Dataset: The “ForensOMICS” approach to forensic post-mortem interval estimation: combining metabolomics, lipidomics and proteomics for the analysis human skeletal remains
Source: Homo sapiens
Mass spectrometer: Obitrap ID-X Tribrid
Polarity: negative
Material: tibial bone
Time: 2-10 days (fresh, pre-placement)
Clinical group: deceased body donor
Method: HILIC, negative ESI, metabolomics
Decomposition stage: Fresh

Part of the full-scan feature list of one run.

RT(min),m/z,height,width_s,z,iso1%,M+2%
9.29,821.611,4.3e4,9,-,-,-
9.30,644.593,6.9e4,5,-,-,-
9.30,700.607,6.6e4,5,-,-,-
9.30,988.748,5.9e4,5,-,-,-
9.30,820.558,4.3e4,5,-,-,-
9.30,882.668,4.0e4,17,-,-,-
9.31,707.592,1.9e5,7,1,51,-
9.31,674.607,1.0e5,6,1,57,-
9.31,1057.709,7.4e4,13,-,-,-
9.31,836.656,7.3e4,6,-,-,-
9.31,729.612,6.7e4,4,1,47,-
9.31,545.314,4.8e4,4,-,-,-
9.31,889.675,4.5e4,13,-,-,-
9.32,758.589,2.0e5,6,1,46,-
9.32,804.579,1.4e5,6,1,61,25
9.33,733.580,1.0e5,15,-,-,-
9.33,1083.722,7.3e4,9,-,-,-
9.33,779.638,6.2e4,5,-,-,-
9.34,897.698,1.9e5,38,-,-,-
9.34,1043.731,1.7e5,17,-,-,-
9.34,670.597,5.0e4,5,-,-,-
9.34,969.693,4.9e4,8,-,-,-
9.34,1071.766,4.9e4,9,-,-,-
9.34,1038.786,4.9e4,3,-,-,-
9.34,786.648,4.8e4,6,-,-,-
9.34,1062.787,4.6e4,5,-,-,-
9.34,839.618,4.5e4,14,-,-,-
9.34,1058.712,4.2e4,4,-,-,-
9.34,671.600,4.1e4,4,-,-,-
9.34,995.714,9.0e4,14,-,-,-
9.34,981.644,5.9e4,5,1,55,-
9.34,1057.756,4.0e4,8,-,-,-
9.36,656.559,1.5e5,9,1,38,-
9.36,732.574,1.4e5,5,-,-,-
9.36,953.706,9.0e4,5,1,70,-
9.36,975.628,8.5e4,5,1,52,-
9.36,900.692,7.8e4,11,-,-,-
9.36,780.641,4.6e4,4,-,-,-
9.37,703.597,4.9e4,5,-,-,-
9.37,852.661,1.1e5,6,-,-,-
9.37,778.563,9.2e4,6,1,75,-
9.37,926.705,8.6e4,6,-,-,-
9.37,785.647,7.7e4,5,-,-,-
9.38,1077.771,4.2e4,5,1,108,-
9.39,1024.753,9.5e4,8,-,-,-
9.40,1075.758,5.5e4,12,-,-,-
9.40,875.684,4.5e4,2,-,-,-
9.40,901.689,4.2e4,5,-,-,-
9.40,919.597,4.2e4,15,-,-,-
9.41,898.702,9.9e4,33,-,-,-
9.41,868.650,8.1e4,12,-,-,-
9.41,1037.783,7.8e4,16,-,-,-
9.41,882.709,6.5e4,8,-,-,-
9.41,962.691,5.6e4,10,-,-,-
9.41,1041.712,5.4e4,12,-,-,-
9.42,576.861,8.0e4,16,-,-,-
9.42,980.731,5.1e4,3,-,-,-
9.43,830.669,6.2e4,4,1,61,-
9.43,1076.763,6.1e4,11,-,-,-
9.44,881.704,1.1e5,23,-,-,-
9.44,1068.736,5.6e4,23,-,-,-
9.45,937.733,7.2e4,15,-,-,-
9.45,986.752,6.3e4,5,-,-,-
9.46,452.921,6.8e4,17,-,-,-
9.47,915.692,3.9e4,5,-,-,-
9.48,893.663,2.1e5,11,1,65,-
9.48,1043.773,1.4e5,48,-,-,-
9.48,1012.770,1.2e5,19,-,-,-
9.48,819.669,1.1e5,4,1,71,-
9.48,667.605,6.3e4,4,-,-,-
9.48,869.647,5.4e4,10,-,-,-
9.48,1061.784,4.6e4,11,-,-,-
9.48,841.630,4.1e4,13,-,-,-
9.48,1085.742,4.1e4,20,-,-,-
9.48,938.736,4.0e4,12,-,-,-
9.48,1045.789,6.6e4,30,-,-,-
9.48,964.755,4.8e4,11,-,-,-
9.48,913.689,4.4e4,11,-,-,-
9.48,723.612,4.3e4,5,-,-,-
9.49,939.748,1.0e5,14,1,64,-
9.50,701.602,6.9e4,5,1,55,-
9.50,1013.772,5.6e4,16,-,-,-
9.50,778.616,5.3e4,3,-,-,-
9.51,740.638,1.2e5,6,1,60,-
9.51,874.695,1.0e5,4,1,60,-
9.51,963.748,8.1e4,8,-,-,-
9.51,1148.695,4.0e4,2,-,-,-
9.52,1086.725,2.0e5,5,1,55,28
9.52,700.599,7.9e4,6,-,-,-
9.52,749.628,6.3e4,5,1,60,-
9.52,1039.742,5.6e4,5,-,-,-
9.52,822.611,4.6e4,14,-,-,-
9.53,910.656,7.0e4,5,-,-,-
9.54,693.621,7.1e4,6,1,37,-
9.54,832.644,5.5e4,7,-,-,-
9.54,1154.712,4.0e4,5,1,65,-
9.55,684.612,1.9e5,5,1,48,-
9.55,1029.789,1.1e5,45,-,-,-
9.55,1044.776,9.7e4,30,-,-,-
9.55,759.521,9.0e4,39,-,-,-
